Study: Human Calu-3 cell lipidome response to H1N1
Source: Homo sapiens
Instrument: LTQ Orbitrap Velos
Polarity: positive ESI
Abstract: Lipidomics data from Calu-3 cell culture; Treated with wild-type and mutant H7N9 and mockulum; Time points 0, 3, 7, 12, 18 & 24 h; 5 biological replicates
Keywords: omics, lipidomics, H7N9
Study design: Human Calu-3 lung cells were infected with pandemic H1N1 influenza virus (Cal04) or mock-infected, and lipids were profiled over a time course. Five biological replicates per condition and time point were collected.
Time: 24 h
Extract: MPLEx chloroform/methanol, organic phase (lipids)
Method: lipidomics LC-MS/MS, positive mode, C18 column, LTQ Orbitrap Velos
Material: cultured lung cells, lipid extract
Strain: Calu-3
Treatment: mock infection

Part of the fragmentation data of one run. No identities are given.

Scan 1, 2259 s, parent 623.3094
#M/Z	Relative %
241.108	4
242.111	4
271.198	5
272.169	8
273.152	4
335.178	8
336.122	10
337.156	7
433.170	6
434.128	16
435.153	15
454.198	4
455.156	4
509.282	3
510.200	17
511.183	33
566.301	27
567.254	100

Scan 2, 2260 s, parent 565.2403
#M/Z	Relative %
104.106	3
159.078	14
175.013	4
193.039	8
213.161	9
215.140	40
223.049	75
241.059	9
243.171	9
271.202	46
279.111	68
297.121	8
335.173	24
377.087	14
397.055	13
453.117	58
509.178	100
565.240	39

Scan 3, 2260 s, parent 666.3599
#M/Z	Relative %
215.140	3
223.049	4
271.202	7
279.111	9
335.173	10
433.148	6
453.116	9
509.178	41
565.240	13
621.301	100

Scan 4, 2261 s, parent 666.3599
#M/Z	Relative %
621.352	100
622.486	4
644.201	3

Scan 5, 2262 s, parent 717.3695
#M/Z	Relative %
97.075	5
101.059	3
115.074	8
124.998	4
161.093	3
163.110	11
177.089	5
179.104	3
184.071	84
184.908	3
185.074	6
217.156	13
219.171	100
220.094	3
263.098	3
482.192	3
621.293	5
660.328	4

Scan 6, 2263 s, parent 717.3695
#M/Z	Relative %
184.040	88
220.967	46
472.427	35
482.211	95
512.427	21
547.172	26
596.592	30
601.470	31
619.946	100
632.117	66
645.621	52
657.604	45
660.284	77
681.446	51
697.093	31
699.743	78
700.626	17
709.538	22

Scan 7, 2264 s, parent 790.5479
#M/Z	Relative %
184.082	21
413.364	3
436.409	4
438.315	4
461.371	4
503.395	4
522.316	4
605.625	100
644.709	4
649.689	4
667.457	6
687.101	3
711.492	3
730.348	5
731.563	17
762.500	4
772.546	10
773.567	10

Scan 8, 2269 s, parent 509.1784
#M/Z	Relative %
143.084	3
159.078	3
175.013	4
205.039	2
223.049	100
241.059	16
279.111	22
297.121	12
397.055	16
453.117	40
509.178	26

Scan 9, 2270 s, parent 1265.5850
#M/Z	Relative %
643.283	58
644.315	100
645.303	58

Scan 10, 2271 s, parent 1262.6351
#M/Z	Relative %
621.364	23
952.066	37
1057.525	100
1244.951	33

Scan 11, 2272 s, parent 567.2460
#M/Z	Relative %
159.078	12
215.139	16
216.143	21
223.049	26
224.052	24
271.202	13
272.205	18
273.208	13
279.111	12
280.115	19
281.116	13
378.089	18
379.092	25
454.117	13
455.122	26
510.173	17
511.184	54
567.245	100

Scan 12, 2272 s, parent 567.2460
#M/Z	Relative %
241.174	2
243.202	3
271.229	4
272.282	4
273.276	4
280.193	4
281.235	2
335.201	10
336.195	10
337.194	6
377.146	4
378.058	2
454.168	3
455.244	6
509.387	2
510.184	23
511.219	100
567.243	29

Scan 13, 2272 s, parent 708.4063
#M/Z	Relative %
153.025	30
166.046	43
184.002	100
370.137	18
380.152	15
396.368	19
444.381	28
483.697	39
536.357	19
621.373	63
649.558	22
686.478	49
690.465	20
691.413	52

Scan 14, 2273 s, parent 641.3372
#M/Z	Relative %
311.386	67
343.415	58
355.271	22
376.373	27
417.452	34
435.311	27
493.305	47
617.068	29
623.434	100
624.371	90
631.149	7

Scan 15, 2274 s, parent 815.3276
#M/Z	Relative %
195.015	47
277.149	72
433.328	44
680.500	24
755.615	100
801.257	86

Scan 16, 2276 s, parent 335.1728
#M/Z	Relative %
193.088	4
205.041	5
213.179	7
215.033	7
223.050	15
243.123	41
249.126	5
269.024	2
271.211	42
277.214	10
279.125	100
281.034	8
283.208	3
305.178	5

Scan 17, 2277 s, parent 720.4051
#M/Z	Relative %
177.023	11
184.199	56
386.262	23
437.236	21
465.242	8
506.383	25
515.171	18
618.460	8
621.375	100
635.931	26
660.253	18
661.353	35
663.231	7
665.523	31
689.423	14
702.963	30
705.956	8
713.137	20

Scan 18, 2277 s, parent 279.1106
#M/Z	Relative %
159.096	11
187.096	18
205.027	23
215.190	58
223.044	100
223.990	5

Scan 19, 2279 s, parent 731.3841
#M/Z	Relative %
392.218	27
466.710	67
531.190	23
608.520	48
631.449	45
633.632	41
643.467	30
671.631	34
672.317	12
682.142	39
705.338	100

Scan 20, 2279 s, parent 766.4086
#M/Z	Relative %
128.105	100
146.116	52
184.071	71
453.093	4
503.379	2
543.026	2
622.297	2
668.469	2
683.221	2
710.259	2

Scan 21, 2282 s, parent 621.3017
#M/Z	Relative %
147.115	3
159.078	4
193.038	3
213.161	3
215.140	10
223.049	14
243.171	3
244.994	2
271.202	19
279.111	19
335.173	12
377.087	4
397.054	2
433.148	27
453.117	18
509.178	35
565.241	4
621.302	100

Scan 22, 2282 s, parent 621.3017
#M/Z	Relative %
215.117	3
241.146	8
243.150	2
271.189	12
279.072	5
335.167	17
433.145	9
453.189	4
509.199	38
565.240	100

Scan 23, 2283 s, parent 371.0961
#M/Z	Relative %
116.967	2
149.043	5
195.033	14
266.995	17
268.974	5
281.047	5
285.006	100
299.058	6
339.034	3
355.065	58

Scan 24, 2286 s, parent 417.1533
#M/Z	Relative %
91.053	1
117.009	3
147.019	6
147.115	17
159.018	1
159.078	1
161.130	2
165.029	6
189.161	2
210.989	2
215.080	2
215.140	4
223.049	5
228.999	23
279.111	5
305.030	6
361.092	13
417.153	100

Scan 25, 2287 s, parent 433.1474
#M/Z	Relative %
215.156	6
223.068	12
244.938	13
279.145	26
321.080	26
335.213	3
377.049	100

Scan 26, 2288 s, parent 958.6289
#M/Z	Relative %
255.198	56
607.339	22
611.197	31
621.304	93
640.869	100
915.026	20
928.331	16
939.969	13

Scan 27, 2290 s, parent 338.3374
#M/Z	Relative %
109.040	4
128.068	2
139.047	7
142.103	3
163.031	3
167.115	3
195.088	2
223.185	3
246.201	3
254.235	17
275.273	3
279.324	2
303.360	29
321.353	100

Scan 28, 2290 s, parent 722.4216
#M/Z	Relative %
100.111	54
101.114	19
102.090	37
102.126	32
184.071	100
185.074	10
186.075	3
623.310	3

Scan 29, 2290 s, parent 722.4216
#M/Z	Relative %
183.948	24
219.211	19
382.362	33
390.286	25
439.455	56
468.214	26
471.036	40
496.395	80
504.073	31
599.634	100
602.337	63
623.503	39
625.425	38
633.371	50
662.495	17
666.093	24
684.809	15
704.648	63

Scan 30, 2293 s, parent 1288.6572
#M/Z	Relative %
441.829	20
496.276	100
807.792	32
904.440	69
978.764	23
979.664	29
1038.099	18
1084.413	12
1176.385	12
1201.384	55
1233.578	43
1262.918	8
1270.625	91

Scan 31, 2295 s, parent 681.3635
#M/Z	Relative %
184.163	3
215.122	3
225.172	3
303.363	2
496.480	8
501.512	3
519.421	3
534.523	3
550.532	4
561.506	3
583.080	6
619.448	5
621.363	100
622.410	28
655.953	3
663.144	4
664.405	3
681.371	9

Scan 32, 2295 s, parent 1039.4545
#M/Z	Relative %
416.972	34
567.202	21
621.381	41
663.186	26
666.508	32
701.347	86
742.678	25
790.029	53
851.492	76
941.588	24
952.885	38
954.344	83
1003.422	100
1006.406	31
1009.837	34
1020.986	97
1021.773	96
1031.776	34

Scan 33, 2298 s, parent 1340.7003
#M/Z	Relative %
431.206	6
566.194	7
679.275	6
718.218	11
719.236	56
720.359	100
909.771	6
1101.664	5
1152.378	12
1206.631	11
1254.000	6
1255.755	8
1257.598	13
1266.487	7
1285.712	7
1302.686	9
1322.393	10
1323.515	19

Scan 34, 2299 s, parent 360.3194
#M/Z	Relative %
159.116	7
165.083	5
211.066	6
215.235	7
223.030	9
229.122	2
241.138	6
279.212	12
305.033	100
331.119	8
343.149	2

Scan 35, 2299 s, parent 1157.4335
#M/Z	Relative %
481.071	8
669.192	4
683.220	9
684.224	16
685.221	100
1101.370	24

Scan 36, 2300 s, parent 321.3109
#M/Z	Relative %
95.084	21
97.064	4
97.100	23
109.100	17
111.079	5
111.116	13
121.100	9
123.115	11
135.115	12
137.131	5
147.019	6
149.131	7
163.146	5
175.013	5
223.049	11
241.059	5
303.301	24
321.311	100

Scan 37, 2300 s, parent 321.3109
#M/Z	Relative %
97.113	3
111.137	11
123.120	6
135.124	4
151.124	3
163.112	5
177.170	3
191.182	8
205.132	3
209.103	3
210.927	3
223.034	13
233.076	3
237.127	3
247.247	5
266.106	3
303.237	100
304.206	7

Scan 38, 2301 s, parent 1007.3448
#M/Z	Relative %
299.022	3
315.053	19
333.063	11
463.043	32
479.074	100
481.053	4
497.084	11
895.221	18

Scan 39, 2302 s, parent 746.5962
#M/Z	Relative %
184.085	100
312.224	9
409.391	10
463.363	10
465.354	10
595.767	7
621.548	5
648.497	16
657.439	6
661.448	14
686.234	18
687.583	20
688.545	7
690.241	18
707.697	13
728.610	23
729.586	10
731.544	7

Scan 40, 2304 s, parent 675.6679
#M/Z	Relative %
277.197	17
338.171	63
354.209	42
383.105	11
425.487	43
447.284	59
481.153	40
549.695	53
579.045	17
590.214	28
591.221	40
619.393	100
620.332	33
640.368	11
657.610	94

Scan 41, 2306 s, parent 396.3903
#M/Z	Relative %
141.068	4
143.084	4
147.019	4
159.078	14
175.013	7
195.054	3
205.038	6
211.049	2
223.049	100
239.043	4
241.059	34
303.014	3

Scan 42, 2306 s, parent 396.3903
#M/Z	Relative %
158.968	6
205.055	11
223.007	100
239.005	8
241.090	14
272.147	3
303.076	6
310.953	2
352.007	3
378.200	2
379.221	4

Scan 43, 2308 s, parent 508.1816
#M/Z	Relative %
223.112	8
237.020	21
279.125	6
311.141	4
354.378	7
397.030	4
453.144	71
459.120	100
481.168	5
490.309	21
491.217	2

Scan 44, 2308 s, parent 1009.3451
#M/Z	Relative %
317.051	4
335.062	3
465.042	7
479.074	9
480.078	11
481.072	85
499.083	8
645.095	4
733.198	4
896.224	7
897.220	100

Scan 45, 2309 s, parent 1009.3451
#M/Z	Relative %
896.387	5
897.302	22
951.374	3
952.488	29
953.351	100
954.153	4

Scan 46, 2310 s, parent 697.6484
#M/Z	Relative %
358.959	7
518.546	18
536.618	8
549.318	11
567.223	11
577.541	22
599.568	100
615.246	8
622.450	11
635.349	9
636.798	8
638.642	22
641.204	26
653.473	16
655.389	36
656.315	16
679.512	29
680.324	27

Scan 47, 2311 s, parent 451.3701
#M/Z	Relative %
91.053	1
111.921	1
113.919	6
131.929	4
133.099	1
147.115	9
161.130	1
189.162	2
215.140	1
223.049	2
262.960	6
274.964	1
279.110	1
338.993	1
360.319	2
391.259	1
395.053	2
451.369	100

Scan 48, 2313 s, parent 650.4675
#M/Z	Relative %
184.088	100
348.229	24
416.292	33
446.227	39
503.402	32
506.113	22
563.310	15
565.007	55
581.320	14
591.129	30
593.176	32
594.186	15
595.252	16
606.219	17
621.305	16

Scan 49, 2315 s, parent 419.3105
#M/Z	Relative %
85.074	16
113.154	3
127.053	65
141.145	3
149.086	4
261.122	4
273.810	2
275.087	100
279.125	3
289.272	4
293.156	40
363.125	3

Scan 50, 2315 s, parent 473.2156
#M/Z	Relative %
117.009	13
147.019	17
147.115	6
165.029	17
210.989	5
229.000	11
271.242	3
273.248	3
305.029	7
329.238	2
361.091	16
361.186	11
387.145	6
417.153	87
417.216	12
473.215	100

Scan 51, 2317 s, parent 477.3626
#M/Z	Relative %
180.901	15
248.161	10
265.184	9
303.158	14
324.830	14
329.096	10
337.764	13
370.187	9
372.269	9
375.175	17
379.193	10
401.160	15
418.236	27
421.137	27
435.393	19
459.377	76
460.209	100
461.019	13

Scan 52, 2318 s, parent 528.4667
#M/Z	Relative %
353.312	17
371.292	11
424.312	8
429.670	19
441.362	13
443.289	21
444.066	8
468.906	19
470.519	68
471.720	14
485.219	11
492.017	13
493.414	10
501.114	12
510.584	83
511.379	100
519.535	16
521.238	9

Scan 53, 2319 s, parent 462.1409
#M/Z	Relative %
149.043	34
152.876	9
237.076	13
238.078	26
239.073	27
240.074	16
267.093	11
275.695	10
299.019	28
310.029	11
325.174	11
341.013	64
355.420	11
359.024	100
402.246	42
420.260	18
430.833	9

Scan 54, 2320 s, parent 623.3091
#M/Z	Relative %
147.115	2
148.119	1
215.140	2
216.143	2
244.993	1
271.201	2
272.206	3
273.208	2
280.114	2
378.088	1
379.092	1
433.148	4
434.151	12
435.154	12
455.122	1
510.185	1
511.184	3
623.308	100

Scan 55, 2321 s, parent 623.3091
#M/Z	Relative %
216.120	4
241.141	5
272.181	11
273.248	7
280.066	6
335.078	9
336.202	16
337.162	10
379.163	3
433.170	11
434.118	28
435.137	31
510.259	17
511.207	36
559.398	3
566.275	18
567.252	100
605.320	3

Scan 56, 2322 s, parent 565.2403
#M/Z	Relative %
104.106	6
159.078	16
193.038	8
213.161	9
215.140	37
223.049	88
241.059	11
243.171	9
271.202	55
279.111	71
297.121	9
335.173	27
377.086	12
397.055	14
424.381	21
453.117	62
509.178	100
565.240	44

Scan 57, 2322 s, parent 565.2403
#M/Z	Relative %
215.123	4
241.110	4
271.268	9
279.150	6
335.236	19
423.442	4
424.379	5
453.183	5
509.210	100
546.566	9
547.437	31
548.441	3

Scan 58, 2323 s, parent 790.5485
#M/Z	Relative %
184.088	9
354.182	7
462.281	5
522.443	6
526.333	6
572.437	21
588.621	10
591.555	15
605.530	100
644.337	4
703.434	5
730.813	14
731.580	27
734.469	7
768.073	4
770.974	9
772.730	12
773.781	6

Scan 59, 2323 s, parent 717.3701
#M/Z	Relative %
120.965	4
161.094	2
163.110	16
177.089	9
179.104	6
184.071	67
185.075	4
217.156	27
219.171	100
220.095	3
263.100	2
285.238	11
313.270	11
405.195	6
433.228	4
482.184	6

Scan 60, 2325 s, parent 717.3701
#M/Z	Relative %
184.057	44
217.136	81
219.093	47
405.233	51
433.290	96
482.284	65
483.922	18
522.299	18
619.622	20
632.051	18
643.713	17
644.612	29
657.791	15
661.261	17
682.612	21
698.778	17
699.558	100
700.606	52

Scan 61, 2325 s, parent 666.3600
#M/Z	Relative %
147.115	5
159.079	3
184.070	6
213.161	2
215.140	7
223.049	20
244.994	3
271.202	11
279.111	22
297.121	3
335.173	8
377.085	5
397.053	4
433.148	30
453.117	26
509.178	49
565.239	4
621.301	100

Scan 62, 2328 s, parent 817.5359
#M/Z	Relative %
102.908	4
115.876	4
120.964	17
163.109	21
164.879	5
184.071	63
219.171	100
223.849	4
337.270	16
339.287	8
359.255	7
361.271	7
372.390	5
383.250	12
417.395	4
457.224	8
481.222	11
568.475	4

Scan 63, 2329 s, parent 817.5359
#M/Z	Relative %
183.994	6
219.087	7
359.189	4
381.282	4
457.210	37
459.240	17
462.275	5
464.357	4
479.153	25
481.296	20
576.298	100
631.160	5
632.281	99
669.697	3
688.247	26
758.635	11
799.548	21
800.603	6

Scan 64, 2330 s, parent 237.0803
#M/Z	Relative %
116.967	80
134.977	11
152.987	3
195.033	100
237.078	14

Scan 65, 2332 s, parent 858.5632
#M/Z	Relative %
184.054	62
501.925	16
505.196	11
573.252	10
602.641	9
604.423	15
645.384	9
673.637	73
676.243	9
763.191	15
771.576	100
772.709	15
799.546	45
800.505	9
802.467	20
822.418	25
840.461	77
841.573	20

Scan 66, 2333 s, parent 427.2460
#M/Z	Relative %
111.043	7
194.993	16
196.973	5
197.009	11
210.988	17
213.003	9
214.983	7
228.998	23
247.060	8
263.055	16
265.070	23
279.050	12
279.086	14
281.065	15
295.081	7
297.060	9
347.148	6
427.246	100

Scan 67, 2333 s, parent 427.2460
#M/Z	Relative %
111.046	3
129.001	12
141.029	2
164.870	2
178.906	29
246.995	42
260.991	46
263.038	3
269.121	100
276.977	3
287.160	24
329.074	54
330.049	3
343.123	3
345.115	2
347.209	3
409.299	6
411.210	3

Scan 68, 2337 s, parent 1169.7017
#M/Z	Relative %
465.413	67
619.344	62
643.441	46
793.606	54
826.796	39
831.224	42
902.397	69
1031.960	46
1039.702	54
1043.633	53
1056.708	38
1084.376	75
1100.980	76
1125.065	100
1133.606	60
1142.352	38
1146.705	52
1157.954	83

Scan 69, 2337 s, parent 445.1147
#M/Z	Relative %
147.065	6
149.043	57
156.136	28
167.053	12
174.146	88
175.149	6
188.163	8
225.039	14
297.277	7
311.291	47
312.292	9
324.982	14
341.013	69
342.993	8
359.023	100
388.116	7
389.114	16
405.785	8

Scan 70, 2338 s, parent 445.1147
#M/Z	Relative %
174.109	12
181.044	5
265.785	4
285.203	5
297.358	4
307.331	6
311.280	36
325.161	11
339.266	5
341.233	12
360.143	6
371.130	5
384.710	6
403.878	7
424.221	6
426.789	12
427.801	9
429.064	100

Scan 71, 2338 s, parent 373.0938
#M/Z	Relative %
98.107	3
111.042	5
129.053	5
180.895	3
187.094	17
195.032	4
246.958	16
252.776	3
268.993	14
270.975	5
280.005	4
285.005	24
286.006	14
287.003	100
341.034	5
355.291	3
357.063	83
370.946	3

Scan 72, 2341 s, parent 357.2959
#M/Z	Relative %
115.038	10
227.923	7
266.995	4
267.964	7
267.996	2
268.992	15
270.972	5
285.006	21
286.006	15
287.003	100
288.004	4
316.854	22
326.849	5
341.033	3

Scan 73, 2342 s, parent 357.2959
#M/Z	Relative %
112.960	9
115.053	26
132.952	23
227.142	19
244.163	5
245.170	100
247.105	4
267.033	18
267.943	6
269.011	64
270.030	21
271.099	5
297.301	6
299.349	10
300.956	4
315.188	7
339.293	24
340.180	10

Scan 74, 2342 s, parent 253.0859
#M/Z	Relative %
95.084	10
98.983	8
108.925	64
109.100	10
116.967	54
123.115	10
126.935	15
132.961	23
150.953	18
150.972	7
168.982	100
193.000	11
195.033	35
211.026	9
229.920	38
235.164	8
235.200	10
239.915	8
